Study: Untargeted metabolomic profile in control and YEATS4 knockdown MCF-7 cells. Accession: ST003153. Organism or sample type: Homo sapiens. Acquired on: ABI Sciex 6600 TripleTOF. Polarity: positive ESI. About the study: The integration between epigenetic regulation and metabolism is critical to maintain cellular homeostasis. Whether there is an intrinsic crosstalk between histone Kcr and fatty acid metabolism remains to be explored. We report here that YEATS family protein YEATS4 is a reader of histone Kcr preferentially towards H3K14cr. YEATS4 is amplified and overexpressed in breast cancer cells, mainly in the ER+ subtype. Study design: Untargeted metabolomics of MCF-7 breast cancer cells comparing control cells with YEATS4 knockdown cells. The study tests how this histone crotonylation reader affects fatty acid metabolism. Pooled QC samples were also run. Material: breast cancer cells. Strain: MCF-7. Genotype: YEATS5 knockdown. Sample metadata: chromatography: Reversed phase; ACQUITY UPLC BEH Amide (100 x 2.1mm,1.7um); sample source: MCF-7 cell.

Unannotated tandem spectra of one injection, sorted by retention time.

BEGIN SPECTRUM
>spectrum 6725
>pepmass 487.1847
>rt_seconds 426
|m/z|intensity|
|---|---|
|416.2447|100|
|326.1896|52|
|226.1257|51|
|470.2532|46|
|129.1078|36|
|398.2339|21|
|237.1425|16|
|243.1533|16|
|354.1888|16|
|355.1786|16|
|229.1366|12|
|294.1696|12|
|358.1433|12|
|367.1327|12|
|372.1990|12|
|381.2029|12|
|450.2498|12|
|452.2350|12|
END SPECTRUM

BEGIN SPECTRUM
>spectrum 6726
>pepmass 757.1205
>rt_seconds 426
|m/z|intensity|
|---|---|
|487.2916|100|
|604.0369|44|
|622.0647|22|
|250.1054|16|
|348.0923|16|
|508.0295|16|
|136.0657|12|
|232.0925|12|
|410.0431|12|
|470.2502|12|
|120.0876|8|
|237.1360|8|
|392.1601|8|
|416.2418|8|
|428.0572|8|
|739.1108|8|
|189.0300|4|
|218.1228|4|
END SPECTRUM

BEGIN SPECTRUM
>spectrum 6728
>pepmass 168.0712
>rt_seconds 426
|m/z|intensity|
|---|---|
|95.0687|100|
|43.0167|25|
|45.0363|25|
|55.9273|25|
|68.0534|25|
|77.0374|25|
|80.0426|25|
|81.0352|25|
|86.9933|25|
|90.9218|25|
|109.0744|25|
|122.0483|25|
|138.0449|25|
|150.0656|25|
|150.1861|25|
|153.0744|25|
|40.0047|21|
|70.0679|21|
END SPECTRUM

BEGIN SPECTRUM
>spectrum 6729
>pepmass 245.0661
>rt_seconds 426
|m/z|intensity|
|---|---|
|142.0346|100|
|112.0520|88|
|70.0679|81|
|80.0514|55|
|184.0835|55|
|114.0393|41|
|125.0019|41|
|156.0147|41|
|84.0818|28|
|86.1016|28|
|102.9713|28|
|60.0785|14|
|68.0580|14|
|71.0703|14|
|85.0641|14|
|88.0239|14|
|95.0139|14|
|98.9945|14|
END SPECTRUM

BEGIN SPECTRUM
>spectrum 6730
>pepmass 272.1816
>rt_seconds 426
|m/z|intensity|
|---|---|
|70.0668|100|
|175.1246|57|
|112.0877|33|
|116.0759|33|
|75.0265|24|
|97.1033|24|
|151.0520|24|
|153.0727|24|
|72.0821|16|
|84.0806|16|
|95.0892|16|
|123.0596|16|
|130.0982|16|
|142.0379|16|
|148.8440|16|
|181.9977|16|
|195.1184|16|
|255.1558|16|
END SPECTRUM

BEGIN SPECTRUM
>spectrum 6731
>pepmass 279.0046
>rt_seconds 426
|m/z|intensity|
|---|---|
|149.0276|100|
|57.0714|12|
|201.0541|9|
|121.0319|4|
|84.0844|3|
|145.9605|3|
|41.0415|2|
|130.0549|2|
|98.9777|2|
|177.9536|2|
|180.0708|2|
|191.9687|2|
|208.0689|2|
|65.0418|1|
|79.9885|1|
|81.0390|1|
|97.0327|1|
|102.0563|1|
END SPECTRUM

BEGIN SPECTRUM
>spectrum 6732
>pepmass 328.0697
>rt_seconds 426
|m/z|intensity|
|---|---|
|149.0224|100|
|98.9861|38|
|70.0679|31|
|265.0442|23|
|279.1118|23|
|57.0714|15|
|196.2212|15|
|199.0267|15|
|208.1398|15|
|227.2302|15|
|231.1172|15|
|249.0419|15|
|253.0343|15|
|310.0607|15|
|120.0906|8|
|126.0443|8|
|127.0450|8|
|132.0838|8|
END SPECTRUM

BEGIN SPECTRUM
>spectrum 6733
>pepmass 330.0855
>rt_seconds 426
|m/z|intensity|
|---|---|
|285.0599|100|
|313.0573|65|
|152.0381|61|
|201.0322|60|
|312.0709|30|
|98.9833|22|
|151.0485|22|
|191.0429|22|
|256.0320|22|
|70.0679|15|
|237.0408|15|
|255.0593|15|
|273.0639|15|
|279.0672|15|
|294.1936|15|
|115.1496|7|
|116.0759|7|
|117.0834|7|
END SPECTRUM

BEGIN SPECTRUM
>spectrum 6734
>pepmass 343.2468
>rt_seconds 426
|m/z|intensity|
|---|---|
|72.0821|100|
|97.0313|7|
|98.0348|7|
|70.0691|3|
|175.1246|3|
|255.1558|3|
|123.0580|2|
|60.0567|1|
|115.0907|1|
|116.0759|1|
|126.0585|1|
|130.0885|1|
|141.1032|1|
|240.2365|1|
|244.1712|1|
|245.0988|1|
|272.1891|1|
|307.2016|1|
END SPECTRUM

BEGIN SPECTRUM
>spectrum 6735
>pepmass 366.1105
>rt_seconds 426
|m/z|intensity|
|---|---|
|134.0323|100|
|174.0309|69|
|116.0183|58|
|72.0833|35|
|84.0471|35|
|202.0197|35|
|219.0495|28|
|237.0581|28|
|130.0533|21|
|58.0502|14|
|76.0390|14|
|88.0292|14|
|117.0013|14|
|137.0560|14|
|170.0805|14|
|175.1246|14|
|220.0448|14|
|348.1394|14|
END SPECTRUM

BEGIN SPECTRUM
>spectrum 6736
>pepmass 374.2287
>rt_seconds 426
|m/z|intensity|
|---|---|
|70.0691|100|
|136.0640|66|
|181.1058|66|
|140.0867|49|
|272.1450|49|
|287.1470|49|
|46.0674|33|
|115.0847|33|
|133.0611|33|
|148.0683|33|
|152.0901|33|
|155.0840|33|
|172.1137|33|
|174.0217|33|
|175.1209|33|
|197.1061|33|
|200.0689|33|
|209.1040|33|
END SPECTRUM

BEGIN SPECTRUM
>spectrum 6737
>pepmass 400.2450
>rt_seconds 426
|m/z|intensity|
|---|---|
|400.2416|100|
|244.1426|45|
|254.1712|45|
|70.0668|36|
|383.2250|36|
|97.0286|27|
|157.1103|27|
|250.1053|27|
|271.0032|27|
|341.2019|27|
|364.2195|27|
|374.2353|27|
|101.0748|18|
|102.0549|18|
|112.0951|18|
|115.0877|18|
|129.0663|18|
|136.0607|18|
END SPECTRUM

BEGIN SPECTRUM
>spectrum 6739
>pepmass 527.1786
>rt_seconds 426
|m/z|intensity|
|---|---|
|527.1743|100|
|85.0291|5|
|163.0669|4|
|186.1274|4|
|210.8268|4|
|213.0939|4|
|347.1071|4|
|365.1292|4|
|145.0552|2|
|168.0795|2|
|192.0836|2|
|212.0959|2|
|233.2500|2|
|248.1577|2|
|254.1757|2|
|284.7254|2|
|296.2365|2|
|305.0084|2|
END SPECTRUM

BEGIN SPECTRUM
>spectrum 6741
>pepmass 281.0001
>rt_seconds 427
|m/z|intensity|
|---|---|
|82.0288|100|
|84.0497|100|
|147.9607|100|
|151.0399|100|
|179.9464|100|
|193.9698|100|
|224.1478|100|
|226.0877|100|
|226.2843|100|
|226.9846|100|
|235.0587|100|
|57.0703|50|
|73.0386|50|
|102.0549|50|
|133.9348|50|
|134.0665|50|
|136.0690|50|
|149.0207|50|
END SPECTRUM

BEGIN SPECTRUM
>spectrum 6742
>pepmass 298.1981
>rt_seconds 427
|m/z|intensity|
|---|---|
|136.0657|100|
|239.1248|80|
|193.1115|60|
|234.1245|40|
|66.9093|20|
|70.0668|20|
|75.0302|20|
|84.0832|20|
|86.0990|20|
|103.0226|20|
|110.0763|20|
|121.9273|20|
|123.0534|20|
|126.0932|20|
|138.0631|20|
|144.0583|20|
|145.0451|20|
|147.1805|20|
END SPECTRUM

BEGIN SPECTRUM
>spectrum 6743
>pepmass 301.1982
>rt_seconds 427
|m/z|intensity|
|---|---|
|84.0832|100|
|70.0668|58|
|173.0960|35|
|125.0711|23|
|126.0569|23|
|129.1015|23|
|200.2499|23|
|72.0809|12|
|85.0862|12|
|95.0303|12|
|98.0613|12|
|98.9554|12|
|101.1130|12|
|120.0399|12|
|127.0640|12|
|130.9331|12|
|136.0657|12|
|139.0341|12|
END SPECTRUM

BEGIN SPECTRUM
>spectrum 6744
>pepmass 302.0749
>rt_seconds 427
|m/z|intensity|
|---|---|
|126.0569|100|
|206.0305|45|
|168.0686|32|
|108.0465|26|
|84.0471|25|
|98.0613|23|
|138.0598|17|
|109.0319|15|
|150.0588|15|
|248.0383|12|
|81.0352|11|
|96.0482|8|
|144.0685|7|
|140.9997|6|
|124.0422|4|
|122.9864|3|
|60.0469|3|
|68.0511|3|
END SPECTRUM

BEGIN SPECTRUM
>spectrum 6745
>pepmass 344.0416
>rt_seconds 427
|m/z|intensity|
|---|---|
|72.0845|100|
|98.9875|69|
|168.0686|35|
|73.0879|28|
|206.0305|28|
|70.0644|21|
|97.0328|21|
|126.0585|21|
|174.9927|21|
|327.0990|21|
|88.0464|14|
|96.0468|14|
|123.0581|14|
|175.1266|14|
|176.1286|14|
|248.0316|14|
|269.9840|14|
|299.0442|14|
END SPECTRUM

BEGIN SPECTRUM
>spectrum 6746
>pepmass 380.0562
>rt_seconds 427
|m/z|intensity|
|---|---|
|144.0162|100|
|168.0705|75|
|216.0419|75|
|80.0552|50|
|84.0471|50|
|97.0812|50|
|123.0581|50|
|126.0617|50|
|130.0565|50|
|138.0631|50|
|148.0462|50|
|251.0242|50|
|41.0668|25|
|72.0869|25|
|82.9286|25|
|85.0149|25|
|99.9406|25|
|108.0480|25|
END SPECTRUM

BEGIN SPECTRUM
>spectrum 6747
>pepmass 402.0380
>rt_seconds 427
|m/z|intensity|
|---|---|
|384.0372|100|
|123.0549|67|
|126.0632|67|
|185.0955|67|
|187.1201|67|
|198.9474|67|
|226.0793|67|
|244.1734|67|
|273.0616|67|
|274.1496|67|
|385.2141|67|
|45.0401|33|
|70.0715|33|
|84.0819|33|
|103.0826|33|
|113.0719|33|
|127.0910|33|
|127.8733|33|
END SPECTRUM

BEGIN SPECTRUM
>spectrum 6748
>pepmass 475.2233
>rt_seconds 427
|m/z|intensity|
|---|---|
|374.1674|100|
|202.0697|75|
|181.1039|50|
|182.0432|50|
|199.1160|50|
|221.2097|50|
|227.1159|50|
|259.1176|50|
|328.1572|50|
|430.2175|50|
|457.2189|50|
|41.9259|25|
|70.0691|25|
|81.1023|25|
|129.1079|25|
|130.0966|25|
|130.9894|25|
|136.0640|25|
END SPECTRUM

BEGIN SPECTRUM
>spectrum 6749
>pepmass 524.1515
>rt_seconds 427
|m/z|intensity|
|---|---|
|223.0823|100|
|136.0640|23|
|134.0356|17|
|145.0519|17|
|97.0314|12|
|348.0793|12|
|395.1745|12|
|426.2797|12|
|427.1680|12|
|428.1649|12|
|498.8378|12|
|146.0573|6|
|154.8059|6|
|155.0806|6|
|163.0633|6|
|168.0668|6|
|168.9096|6|
|177.8037|6|
END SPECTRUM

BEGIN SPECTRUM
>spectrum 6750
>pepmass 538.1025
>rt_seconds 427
|m/z|intensity|
|---|---|
|112.0565|100|
|281.0617|80|
|147.0714|60|
|223.0865|40|
|283.0609|40|
|417.0623|40|
|47.9686|20|
|73.0542|20|
|134.0340|20|
|136.0657|20|
|194.2302|20|
|208.0730|20|
|211.8137|20|
|212.2352|20|
|221.0760|20|
|232.0732|20|
|241.8796|20|
|242.9452|20|
END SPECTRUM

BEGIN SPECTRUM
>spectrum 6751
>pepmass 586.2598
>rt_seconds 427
|m/z|intensity|
|---|---|
|180.0935|100|
END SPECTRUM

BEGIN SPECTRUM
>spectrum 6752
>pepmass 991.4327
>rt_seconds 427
|m/z|intensity|
|---|---|
|180.0897|100|
|991.4471|48|
|343.2168|19|
|688.3682|19|
|344.2147|13|
|419.8999|13|
|442.2845|13|
|480.9927|13|
|500.8613|13|
|702.4064|13|
|824.1443|13|
|828.7905|13|
|926.0184|13|
|230.1163|6|
|269.0865|6|
|282.8008|6|
|286.1811|6|
|300.2046|6|
END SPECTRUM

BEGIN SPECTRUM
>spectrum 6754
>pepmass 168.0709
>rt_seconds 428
|m/z|intensity|
|---|---|
|95.0645|100|
|45.0354|67|
|94.0709|67|
|42.9126|33|
|65.0395|33|
|65.9254|33|
|73.9699|33|
|79.0411|33|
|105.0451|33|
|121.0890|33|
|122.0653|33|
|135.8394|33|
|163.9113|33|
|78.0223|29|
|109.0699|29|
|118.9459|29|
|121.9566|29|
|122.9613|29|
END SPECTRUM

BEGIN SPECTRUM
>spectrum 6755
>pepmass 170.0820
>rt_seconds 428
|m/z|intensity|
|---|---|
|72.0820|100|
|124.0906|52|
|83.0617|26|
|96.0702|24|
|109.0772|11|
|70.0667|8|
|97.0797|7|
|56.0503|6|
|81.0452|5|
|42.0333|5|
|68.0521|4|
|44.0515|4|
|95.0645|3|
|57.0586|2|
|125.0710|2|
|82.0682|1|
|107.0640|1|
END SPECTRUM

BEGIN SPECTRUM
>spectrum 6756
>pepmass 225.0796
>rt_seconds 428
|m/z|intensity|
|---|---|
|90.0181|100|
|96.0826|65|
|70.0632|22|
|88.0226|22|
|136.0246|21|
|72.0796|16|
|124.0906|14|
|83.0617|13|
|89.0235|10|
|56.0503|8|
|82.0669|8|
|139.1251|8|
|44.0505|5|
|55.0406|5|
|68.0510|5|
|97.0783|5|
|101.0140|5|
|105.0379|5|
END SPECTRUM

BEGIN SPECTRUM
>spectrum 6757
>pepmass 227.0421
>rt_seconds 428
|m/z|intensity|
|---|---|
|90.0221|100|
|70.0632|67|
|85.1055|67|
|96.0881|67|
|168.0685|67|
|55.0542|33|
|56.0482|33|
|57.9891|33|
|64.9862|33|
|71.0477|33|
|82.0236|33|
|83.0553|33|
|97.0520|33|
|101.9555|33|
|104.8694|33|
|107.0887|33|
|108.0435|33|
|108.8718|33|
END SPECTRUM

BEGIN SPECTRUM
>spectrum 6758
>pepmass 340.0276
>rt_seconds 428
|m/z|intensity|
|---|---|
|123.0579|100|
|136.0655|50|
|182.0658|50|
|178.9485|40|
|181.0697|40|
|131.0455|30|
|155.0961|30|
|156.0936|30|
|247.0982|30|
|80.0513|20|
|85.0381|20|
|86.1002|20|
|97.0479|20|
|112.0444|20|
|240.1034|20|
|257.1056|20|
|258.1139|20|
|262.9569|20|
END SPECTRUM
